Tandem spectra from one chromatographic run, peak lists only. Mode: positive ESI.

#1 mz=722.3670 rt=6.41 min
722.372 / 0.03
705.369 / 0.01
704.398 / 0.05
456.196 / 0.19
455.193 / 1.00
438.166 / 0.02
413.249 / 0.01
410.172 / 0.01
395.232 / 0.01
393.145 / 0.01
319.095 / 0.01
310.140 / 0.04
293.128 / 0.01
293.113 / 0.02
292.129 / 0.02
275.125 / 0.02
274.121 / 0.13
268.190 / 0.02
250.185 / 0.01
222.187 / 0.02
146.067 / 0.01
146.058 / 0.01

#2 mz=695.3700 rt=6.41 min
687.555 / 0.33
687.516 / 0.27
687.004 / 1.00
686.517 / 0.42
686.016 / 0.33
657.391 / 0.30
630.515 / 0.24
622.993 / 0.41
622.952 / 0.32
622.487 / 0.33
603.463 / 0.36
538.422 / 0.35
140.078 / 0.23

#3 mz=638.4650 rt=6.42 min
630.988 / 0.14
630.480 / 0.33
629.995 / 0.39
629.973 / 1.00
629.475 / 0.75
621.498 / 0.31
573.968 / 0.18
572.953 / 0.19
572.927 / 0.21
566.442 / 0.71
565.954 / 0.45
565.936 / 0.23
557.432 / 0.15
547.424 / 0.16
538.924 / 0.16
538.903 / 0.19
538.418 / 0.25
538.402 / 0.46
529.899 / 0.16
516.901 / 0.24
509.413 / 0.48
481.872 / 0.32
481.375 / 0.24
464.855 / 0.37
425.312 / 0.17
416.326 / 0.20
402.205 / 0.15
396.320 / 0.15
368.287 / 0.15
341.246 / 0.37
329.178 / 0.15
292.175 / 0.14
228.156 / 0.21
196.165 / 0.14
114.090 / 0.33

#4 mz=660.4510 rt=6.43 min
651.994 / 0.55
651.483 / 1.00
630.873 / 0.90
587.427 / 0.56
554.409 / 0.90
553.920 / 0.58
545.930 / 0.82
473.377 / 0.70
439.124 / 0.55
429.322 / 0.55
411.319 / 0.69
241.151 / 0.66
114.093 / 0.68
112.116 / 0.58

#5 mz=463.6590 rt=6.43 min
447.276 / 0.09
446.371 / 0.11
439.379 / 0.10
409.332 / 0.09
407.193 / 0.08
352.788 / 0.14
337.229 / 0.07
326.273 / 0.09
323.249 / 0.08
322.251 / 0.11
311.757 / 0.07
309.250 / 0.07
282.242 / 0.23
276.729 / 0.09
268.212 / 0.20
268.163 / 0.08
266.211 / 0.13
228.159 / 0.14
228.151 / 0.08
227.170 / 0.12
213.199 / 0.09
212.174 / 0.08
210.152 / 0.20
209.168 / 0.09
197.173 / 0.10
196.185 / 0.07
196.171 / 0.17
166.119 / 0.10
155.139 / 0.08
155.133 / 0.15
155.126 / 0.12
138.124 / 0.07
114.100 / 0.14
114.091 / 1.00
100.114 / 0.14
96.084 / 0.07

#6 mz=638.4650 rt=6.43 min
630.987 / 0.10
630.957 / 0.14
630.466 / 0.52
629.987 / 0.82
629.484 / 1.00
623.486 / 0.11
573.941 / 0.14
572.927 / 0.25
566.451 / 0.22
565.955 / 0.34
546.921 / 0.12
539.401 / 0.13
538.918 / 0.26
529.412 / 0.13
523.390 / 0.11
509.404 / 0.27
482.360 / 0.30
481.868 / 0.37
481.371 / 0.23
474.899 / 0.11
473.360 / 0.16
425.326 / 0.22
416.327 / 0.18
409.303 / 0.11
397.309 / 0.24
359.794 / 0.18
352.789 / 0.16
341.248 / 0.20
296.253 / 0.12
284.227 / 0.17
279.209 / 0.12
242.172 / 0.12
228.167 / 0.15
228.157 / 0.23
209.175 / 0.13
114.092 / 0.28

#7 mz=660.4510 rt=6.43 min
654.476 / 0.59
590.326 / 0.96
553.924 / 1.00
553.902 / 0.92
539.421 / 0.59
500.870 / 0.59
485.878 / 0.66
466.693 / 0.60
424.835 / 0.62
397.320 / 0.57
371.290 / 0.59
241.153 / 0.58
114.092 / 0.57

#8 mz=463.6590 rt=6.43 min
439.368 / 0.13
417.833 / 0.12
415.832 / 0.16
409.822 / 0.08
398.300 / 0.07
397.313 / 0.18
378.315 / 0.08
361.299 / 0.07
326.293 / 0.07
326.281 / 0.06
323.238 / 0.12
322.247 / 0.12
282.253 / 0.12
282.238 / 0.07
279.206 / 0.06
276.729 / 0.08
268.224 / 0.13
268.211 / 0.20
268.181 / 0.11
266.209 / 0.08
228.161 / 0.09
226.197 / 0.08
221.066 / 0.08
220.193 / 0.10
215.096 / 0.06
211.155 / 0.07
210.152 / 0.08
210.145 / 0.07
209.163 / 0.16
196.172 / 0.29
166.128 / 0.12
155.128 / 0.16
121.101 / 0.11
114.098 / 0.47
114.091 / 1.00
100.111 / 0.13

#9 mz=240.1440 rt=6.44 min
238.171 / 0.04
225.152 / 0.11
224.142 / 0.14
212.147 / 0.02
211.145 / 0.08
211.129 / 0.10
210.128 / 1.00
199.132 / 0.02
197.129 / 0.02
196.125 / 0.06
196.114 / 0.06
185.121 / 0.02
184.117 / 0.02
182.101 / 0.04
181.103 / 0.03
170.099 / 0.06
163.074 / 0.02
157.087 / 0.03
107.091 / 0.03
93.069 / 0.02

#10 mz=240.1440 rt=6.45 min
238.164 / 0.04
225.155 / 0.12
225.143 / 0.03
224.149 / 0.10
224.140 / 0.09
212.156 / 0.02
211.136 / 0.26
210.128 / 1.00
198.125 / 0.02
197.123 / 0.04
196.116 / 0.05
195.108 / 0.05
185.121 / 0.09
184.118 / 0.02
184.107 / 0.07
183.119 / 0.02
182.101 / 0.04
182.092 / 0.05
170.097 / 0.03
167.077 / 0.03
165.075 / 0.02
157.090 / 0.03
93.069 / 0.04

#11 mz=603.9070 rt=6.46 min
596.403 / 1.00
560.335 / 0.68
536.264 / 0.38
524.378 / 0.75
523.068 / 0.45
510.373 / 0.32
508.430 / 0.50
503.243 / 0.35
491.361 / 0.48
490.855 / 0.68
465.399 / 0.38
437.849 / 0.56
404.213 / 0.33
395.348 / 0.34
369.300 / 0.69
368.296 / 0.63
340.257 / 0.38
337.212 / 0.35
326.275 / 0.55
311.237 / 0.36
297.224 / 0.72
296.245 / 0.32
284.224 / 0.33
246.217 / 0.58
245.186 / 0.38
241.157 / 0.48
207.068 / 0.42
114.090 / 0.36
107.079 / 0.36
81.073 / 0.36

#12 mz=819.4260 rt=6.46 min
819.433 / 0.09
802.422 / 0.03
802.400 / 0.03
801.421 / 0.04
705.367 / 0.04
704.381 / 0.03
704.360 / 0.04
687.364 / 0.01
686.361 / 0.01
553.247 / 0.29
552.245 / 1.00
541.300 / 0.01
438.184 / 0.05
437.180 / 0.24
413.234 / 0.01
407.188 / 0.02
390.166 / 0.01
292.126 / 0.02
274.118 / 0.07
264.136 / 0.01
250.179 / 0.01
222.191 / 0.01
146.062 / 0.01
116.071 / 0.03

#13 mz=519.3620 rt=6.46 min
511.404 / 0.24
498.394 / 0.13
492.388 / 0.19
481.097 / 0.19
436.310 / 0.15
420.225 / 0.14
399.279 / 0.15
393.292 / 0.16
392.294 / 0.15
390.331 / 0.17
385.961 / 0.13
381.297 / 0.17
325.308 / 0.15
296.755 / 0.18
296.741 / 0.15
296.238 / 0.24
283.246 / 0.12
279.207 / 0.21
275.730 / 0.17
269.224 / 0.19
268.211 / 0.35
265.228 / 0.31
228.162 / 0.34
212.180 / 0.28
210.145 / 0.13
209.177 / 0.14
203.118 / 0.13
201.205 / 0.12
196.176 / 0.14
196.162 / 0.28
181.065 / 0.16
166.094 / 0.16
150.095 / 0.20
149.022 / 0.17
135.093 / 0.14
114.091 / 1.00

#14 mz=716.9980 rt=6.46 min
717.008 / 1.00
708.978 / 0.01
708.022 / 0.01
699.398 / 0.01
699.326 / 0.01
650.456 / 0.01
638.973 / 0.01
638.501 / 0.01
610.972 / 0.01
557.931 / 0.01
542.407 / 0.01
481.877 / 0.01
478.996 / 0.01
463.706 / 0.01
436.257 / 0.01
397.302 / 0.01
370.284 / 0.01
349.149 / 0.01
326.260 / 0.01
323.253 / 0.01
252.086 / 0.01
249.191 / 0.01
241.157 / 0.01
160.128 / 0.01
149.031 / 0.01
131.095 / 0.01
99.048 / 0.01

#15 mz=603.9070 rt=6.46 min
595.331 / 0.29
593.459 / 0.23
587.351 / 0.21
549.383 / 0.29
538.865 / 0.25
532.417 / 0.23
512.356 / 0.20
481.383 / 0.34
474.881 / 0.34
453.363 / 0.33
440.329 / 0.23
437.725 / 0.21
437.296 / 0.27
417.352 / 0.39
410.800 / 0.34
406.254 / 0.23
392.299 / 0.39
351.766 / 0.33
351.253 / 0.31
339.192 / 0.20
317.972 / 0.21
284.223 / 0.22
283.247 / 0.21
279.168 / 0.26
276.725 / 0.22
265.227 / 0.21
245.194 / 0.20
228.164 / 0.40
169.181 / 0.27
143.132 / 0.22
132.106 / 0.20
126.094 / 0.21
114.094 / 1.00

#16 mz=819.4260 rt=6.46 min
819.434 / 0.11
802.415 / 0.02
801.417 / 0.01
705.383 / 0.01
705.357 / 0.01
704.364 / 0.04
553.248 / 0.25
552.280 / 0.02
552.245 / 1.00
541.303 / 0.02
507.232 / 0.01
438.204 / 0.01
438.182 / 0.05
437.183 / 0.28
413.242 / 0.02
409.189 / 0.01
407.189 / 0.02
390.174 / 0.01
389.177 / 0.01
292.136 / 0.02
274.122 / 0.04
116.070 / 0.03

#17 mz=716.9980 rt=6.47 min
717.008 / 1.00
708.009 / 0.01
684.965 / 0.01
639.518 / 0.01
638.997 / 0.01
636.438 / 0.01
635.321 / 0.01
632.434 / 0.01
630.975 / 0.01
614.406 / 0.01
595.444 / 0.01
552.923 / 0.01
539.260 / 0.01
530.578 / 0.01
479.285 / 0.01
478.124 / 0.01
471.773 / 0.01
461.181 / 0.01
441.334 / 0.01
436.711 / 0.01
411.307 / 0.01
296.135 / 0.01
228.126 / 0.01
161.096 / 0.01
133.087 / 0.02
120.084 / 0.01
114.096 / 0.01
99.043 / 0.01

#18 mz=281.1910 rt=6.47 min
268.203 / 0.01
239.163 / 0.02
193.058 / 0.01
183.127 / 0.05
183.116 / 0.03
182.117 / 0.46
149.136 / 0.01
134.102 / 0.01
133.109 / 0.03
106.079 / 0.02
101.045 / 0.06
100.040 / 1.00
83.087 / 0.06
83.077 / 0.01
82.029 / 0.05
72.045 / 0.02

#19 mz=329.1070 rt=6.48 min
312.296 / 0.49
300.175 / 0.44
298.224 / 0.67
289.140 / 1.00
288.158 / 0.68
283.210 / 0.49
267.138 / 0.54
259.165 / 0.58
256.165 / 0.72
251.041 / 0.47
248.180 / 0.75
247.198 / 0.84
247.141 / 0.77
243.097 / 0.58
239.051 / 0.56
226.196 / 0.44
226.170 / 0.51
218.198 / 0.47
213.092 / 0.77
207.074 / 0.61
202.084 / 0.81
199.027 / 0.47
197.133 / 0.58
181.184 / 0.46
181.172 / 0.98
181.101 / 0.63
159.122 / 0.47
157.098 / 0.46
155.105 / 0.44
149.100 / 0.51
141.113 / 0.49
134.103 / 0.44
111.080 / 0.44
91.054 / 0.84
81.035 / 0.54
74.063 / 0.46

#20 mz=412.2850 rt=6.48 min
379.301 / 0.34
378.319 / 0.37
326.281 / 0.30
311.238 / 0.16
297.199 / 0.19
297.055 / 0.20
297.038 / 0.21
282.263 / 0.28
266.232 / 0.13
266.214 / 0.42
265.235 / 0.26
265.223 / 0.22
254.209 / 0.22
248.215 / 0.29
245.127 / 0.18
227.148 / 0.20
213.192 / 0.15
210.169 / 0.14
209.172 / 0.29
207.067 / 0.26
196.170 / 0.47
190.150 / 0.18
182.150 / 0.16
166.125 / 0.27
155.133 / 0.32
149.028 / 0.47
149.018 / 0.23
124.084 / 0.14
121.037 / 0.24
115.100 / 0.26
114.099 / 0.54
114.090 / 1.00
101.118 / 0.13
100.117 / 0.32
100.110 / 0.22
98.097 / 0.26

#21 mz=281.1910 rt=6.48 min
266.186 / 0.02
264.177 / 0.02
251.170 / 0.03
249.139 / 0.01
240.177 / 0.02
235.130 / 0.01
225.145 / 0.04
209.135 / 0.02
203.046 / 0.01
199.124 / 0.02
195.011 / 0.01
188.081 / 0.02
186.111 / 0.01
183.135 / 0.01
183.120 / 0.04
182.124 / 0.19
182.116 / 0.34
175.114 / 0.02
165.981 / 0.03
157.046 / 0.01
155.090 / 0.01
152.110 / 0.02
134.094 / 0.02
125.101 / 0.01
120.085 / 0.01
119.090 / 0.02
115.004 / 0.01
101.042 / 0.02
100.111 / 0.02
100.040 / 1.00
99.057 / 0.01
83.092 / 0.04
83.085 / 0.06
81.072 / 0.01
72.044 / 0.07
67.056 / 0.01

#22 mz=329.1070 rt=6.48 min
314.070 / 1.00
312.261 / 0.39
312.154 / 0.55
311.194 / 0.34
286.079 / 0.36
285.154 / 0.31
283.126 / 0.34
282.222 / 0.39
275.138 / 0.34
257.161 / 0.45
251.144 / 0.73
248.124 / 0.38
247.068 / 0.58
242.120 / 0.31
241.197 / 0.32
241.176 / 0.43
241.096 / 0.34
238.124 / 0.53
230.230 / 0.35
230.116 / 0.65
201.116 / 0.40
196.089 / 0.92
195.118 / 0.45
179.043 / 0.56
175.141 / 0.53
167.085 / 0.32
155.109 / 0.38
154.093 / 0.64
135.118 / 0.42
130.010 / 0.34
123.116 / 0.32
123.083 / 0.55
107.059 / 0.34
103.055 / 0.36
95.050 / 0.34
81.074 / 0.32

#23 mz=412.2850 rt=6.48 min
395.342 / 0.10
379.296 / 0.09
371.187 / 0.09
368.219 / 0.10
339.110 / 0.10
330.220 / 0.09
326.278 / 0.12
326.257 / 0.10
309.212 / 0.15
297.050 / 0.20
297.035 / 0.23
294.886 / 0.08
266.223 / 0.14
266.207 / 0.36
265.229 / 0.10
254.221 / 0.11
254.211 / 0.20
221.206 / 0.14
210.148 / 0.14
209.167 / 0.14
196.178 / 0.24
196.167 / 0.09
190.154 / 0.14
173.117 / 0.08
166.134 / 0.11
166.122 / 0.16
156.143 / 0.12
149.028 / 0.20
149.021 / 0.13
148.124 / 0.08
145.100 / 0.09
137.100 / 0.08
133.104 / 0.08
115.096 / 0.08
114.094 / 1.00
100.114 / 0.34

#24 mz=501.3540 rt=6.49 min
494.312 / 0.13
472.200 / 0.11
466.371 / 0.09
462.176 / 0.10
439.363 / 0.17
435.334 / 0.09
435.136 / 0.17
420.177 / 0.09
403.113 / 0.09
403.093 / 0.08
361.303 / 0.09
352.808 / 0.16
352.782 / 0.17
348.283 / 0.09
347.257 / 0.08
341.246 / 0.08
317.259 / 0.09
304.760 / 0.18
302.745 / 0.12
296.253 / 0.12
293.156 / 0.14
277.138 / 0.09
264.142 / 0.25
227.181 / 0.15
226.205 / 0.09
221.132 / 0.12
220.186 / 0.13
213.200 / 0.17
210.147 / 0.16
210.141 / 0.08
209.163 / 0.10
196.174 / 0.25
166.124 / 0.19
155.131 / 0.11
114.094 / 1.00
100.109 / 0.11

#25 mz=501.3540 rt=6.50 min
413.127 / 0.10
405.791 / 0.08
403.103 / 0.11
399.332 / 0.11
397.323 / 0.10
377.709 / 0.14
352.788 / 0.10
341.209 / 0.15
335.774 / 0.11
326.285 / 0.10
322.249 / 0.11
304.240 / 0.10
303.745 / 0.10
296.241 / 0.09
279.202 / 0.20
268.212 / 0.16
267.129 / 0.10
265.234 / 0.12
264.134 / 0.26
261.194 / 0.09
228.166 / 0.11
220.184 / 0.08
213.191 / 0.10
210.146 / 0.23
209.162 / 0.21
196.174 / 0.16
196.165 / 0.09
193.063 / 0.15
189.123 / 0.09
182.154 / 0.10
168.149 / 0.08
166.123 / 0.09
155.126 / 0.12
130.087 / 0.12
114.093 / 1.00
114.087 / 0.38

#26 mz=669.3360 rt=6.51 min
669.334 / 0.01
489.281 / 0.07
488.275 / 0.29
470.267 / 0.04
370.223 / 0.01
369.224 / 0.04
369.211 / 0.03
343.239 / 0.04
327.138 / 0.01
299.148 / 0.01
282.114 / 0.01
266.124 / 0.10
265.118 / 1.00
248.108 / 0.01
247.108 / 0.11
225.171 / 0.02
224.165 / 0.41
196.171 / 0.11
147.064 / 0.01
146.060 / 0.30
121.085 / 0.01
120.081 / 0.34

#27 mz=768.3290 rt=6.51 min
768.339 / 0.15
750.343 / 0.02
750.311 / 0.02
740.356 / 0.02
669.274 / 0.01
651.254 / 0.01
577.274 / 0.01
561.257 / 0.07
560.250 / 0.23
542.247 / 0.02
532.254 / 0.02
522.201 / 0.05
516.232 / 0.10
515.229 / 0.36
504.206 / 0.01
504.187 / 0.04
497.212 / 0.02
487.235 / 0.01
486.173 / 0.02
421.149 / 0.02
417.164 / 0.02
416.162 / 0.06
399.145 / 0.02
398.150 / 0.08
388.174 / 0.01
270.095 / 0.10
269.092 / 1.00
251.084 / 0.06
225.073 / 0.01
209.088 / 0.01

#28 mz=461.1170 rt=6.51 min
403.104 / 0.01
266.211 / 0.01
266.110 / 0.08
265.236 / 0.01
265.108 / 1.00
237.075 / 0.02
229.052 / 0.02
209.167 / 0.01
207.066 / 0.27
197.047 / 0.02
189.055 / 0.05
149.033 / 0.01
149.022 / 0.03
114.089 / 0.03
100.114 / 0.01

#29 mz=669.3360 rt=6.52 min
489.278 / 0.06
488.276 / 0.33
470.265 / 0.06
369.218 / 0.06
343.239 / 0.04
299.140 / 0.01
282.114 / 0.02
266.122 / 0.09
265.118 / 1.00
247.108 / 0.12
225.168 / 0.05
224.165 / 0.41
208.099 / 0.02
196.171 / 0.10
147.063 / 0.01
146.060 / 0.31
121.084 / 0.02
120.081 / 0.33

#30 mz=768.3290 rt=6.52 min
768.338 / 0.16
751.328 / 0.02
750.327 / 0.04
740.346 / 0.02
651.266 / 0.02
561.256 / 0.08
560.251 / 0.24
542.243 / 0.01
532.260 / 0.01
522.202 / 0.05
516.235 / 0.12
515.230 / 0.42
504.188 / 0.03
497.219 / 0.02
488.246 / 0.02
487.235 / 0.02
486.184 / 0.03
421.152 / 0.03
417.162 / 0.02
416.178 / 0.02
416.158 / 0.05
399.152 / 0.01
398.150 / 0.07
388.167 / 0.01
270.095 / 0.09
269.092 / 1.00
251.092 / 0.01
251.081 / 0.05
225.064 / 0.02
209.091 / 0.02
146.058 / 0.01

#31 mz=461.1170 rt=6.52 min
403.117 / 0.01
303.231 / 0.01
266.212 / 0.02
266.126 / 0.01
266.113 / 0.09
265.107 / 1.00
237.072 / 0.03
220.148 / 0.02
220.135 / 0.02
214.202 / 0.01
208.069 / 0.02
207.065 / 0.27
197.040 / 0.01
189.066 / 0.01
189.051 / 0.02
149.025 / 0.07
143.121 / 0.01
114.092 / 0.04

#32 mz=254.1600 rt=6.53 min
239.177 / 0.12
239.164 / 0.52
238.173 / 0.09
238.159 / 0.22
226.156 / 0.06
225.152 / 1.00
224.143 / 0.59
212.142 / 0.18
211.135 / 0.45
210.129 / 0.64
198.130 / 0.10
197.124 / 0.08
196.113 / 0.21

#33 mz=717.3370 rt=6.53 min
717.346 / 1.00
658.968 / 0.01
554.287 / 0.01

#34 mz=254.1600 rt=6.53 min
240.171 / 0.08
239.177 / 0.09
239.166 / 0.39
238.159 / 0.25
226.165 / 0.10
225.152 / 1.00
224.144 / 0.57
212.141 / 0.11
211.136 / 0.48
210.128 / 0.50
197.120 / 0.05
196.114 / 0.21
184.114 / 0.10
172.113 / 0.06

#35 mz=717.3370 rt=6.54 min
717.346 / 1.00
672.442 / 0.01
582.440 / 0.01
441.101 / 0.01

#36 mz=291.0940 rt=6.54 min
274.207 / 0.02
244.093 / 0.02
239.091 / 0.01
231.102 / 0.03
226.130 / 0.02
225.130 / 0.04
204.118 / 0.02
203.109 / 0.08
185.098 / 0.13
174.064 / 0.05
173.070 / 0.11
173.060 / 0.38
162.102 / 0.02
161.096 / 0.02
149.096 / 0.02
147.118 / 0.02
147.080 / 0.02
146.079 / 0.02
145.069 / 0.02
143.088 / 0.05
123.085 / 0.01
121.098 / 0.02
119.087 / 0.04
117.072 / 0.02
116.073 / 0.02
113.063 / 0.02
111.050 / 0.02
111.044 / 0.08
107.087 / 0.02
106.041 / 0.02
106.036 / 0.04
105.034 / 1.00
91.052 / 0.02
79.052 / 0.02
77.043 / 0.05
77.037 / 0.04

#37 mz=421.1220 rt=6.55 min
340.262 / 0.03
340.249 / 0.03
335.118 / 0.16
323.233 / 0.03
278.075 / 0.05
277.072 / 0.84
268.214 / 0.03
265.110 / 0.03
265.099 / 0.04
247.099 / 0.44
227.177 / 0.04
213.200 / 0.03
210.156 / 0.03
210.146 / 0.03
209.093 / 0.03
208.069 / 0.05
207.066 / 0.72
196.175 / 0.04
191.074 / 0.04
190.070 / 0.03
189.064 / 0.19
189.055 / 0.76
166.125 / 0.05
157.050 / 0.16
150.027 / 0.08
149.023 / 1.00
135.088 / 0.03
133.031 / 0.14
127.037 / 0.05
115.095 / 0.03
114.098 / 0.11
114.091 / 0.28
111.043 / 0.03
100.112 / 0.06
100.075 / 0.08
82.068 / 0.03

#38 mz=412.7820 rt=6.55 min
398.308 / 0.02
397.307 / 0.06
397.293 / 0.02
396.326 / 0.04
395.212 / 0.02
380.301 / 0.02
379.298 / 0.02
378.327 / 0.03
378.311 / 0.04
373.147 / 0.04
297.043 / 0.03
284.233 / 0.02
284.219 / 0.02
279.207 / 0.03
266.213 / 0.07
265.229 / 0.05
228.160 / 0.02
214.206 / 0.02
213.205 / 0.02
213.193 / 0.02
207.066 / 0.20
197.174 / 0.03
196.176 / 0.06
196.165 / 0.08
182.162 / 0.02
166.123 / 0.10
150.026 / 0.04
149.024 / 0.68
138.128 / 0.06
132.102 / 0.02
121.105 / 0.03
115.093 / 0.04
114.093 / 1.00
100.115 / 0.10
96.084 / 0.02
93.079 / 0.02

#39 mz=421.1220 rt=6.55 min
374.203 / 0.02
350.292 / 0.03
339.209 / 0.02
336.120 / 0.06
335.117 / 0.08
335.102 / 0.03
321.265 / 0.02
309.257 / 0.03
296.252 / 0.04
278.074 / 0.08
277.072 / 0.73
266.220 / 0.03
265.108 / 0.06
247.096 / 0.27
215.092 / 0.04
210.154 / 0.03
208.074 / 0.02
207.066 / 0.64
196.176 / 0.05
196.164 / 0.05
191.076 / 0.04
191.066 / 0.04
190.062 / 0.06
189.055 / 0.50
166.119 / 0.02
157.050 / 0.04
150.030 / 0.02
149.023 / 1.00
148.123 / 0.02
133.033 / 0.05
133.024 / 0.04
129.060 / 0.03
114.103 / 0.04
114.093 / 0.16
100.111 / 0.05
100.076 / 0.03

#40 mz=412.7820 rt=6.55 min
399.314 / 0.01
398.312 / 0.04
397.298 / 0.07
396.317 / 0.02
379.299 / 0.03
378.319 / 0.03
373.158 / 0.01
301.254 / 0.01
297.043 / 0.03
284.225 / 0.02
283.241 / 0.03
282.249 / 0.03
279.206 / 0.02
267.222 / 0.02
266.213 / 0.14
265.237 / 0.03
265.229 / 0.04
228.171 / 0.03
228.162 / 0.01
227.180 / 0.04
214.189 / 0.02
214.178 / 0.01
213.199 / 0.02
207.065 / 0.15
196.181 / 0.01
196.168 / 0.06
189.056 / 0.02
166.123 / 0.09
150.028 / 0.02
149.025 / 0.51
138.128 / 0.01
132.099 / 0.03
121.039 / 0.01
115.095 / 0.03
114.092 / 1.00
100.112 / 0.03

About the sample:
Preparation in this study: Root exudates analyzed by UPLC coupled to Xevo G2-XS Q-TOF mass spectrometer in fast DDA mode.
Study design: Root exudates of about 19 cover crop species were profiled by untapped LC-MS/MS in data-dependent acquisition mode. Each species has about three replicates, alongside pooled QC and blank samples. The design supports comparing exudate profiles between species.
Run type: pooled QC
Study: CoverCrop RootExudates LCMS/MS DDA
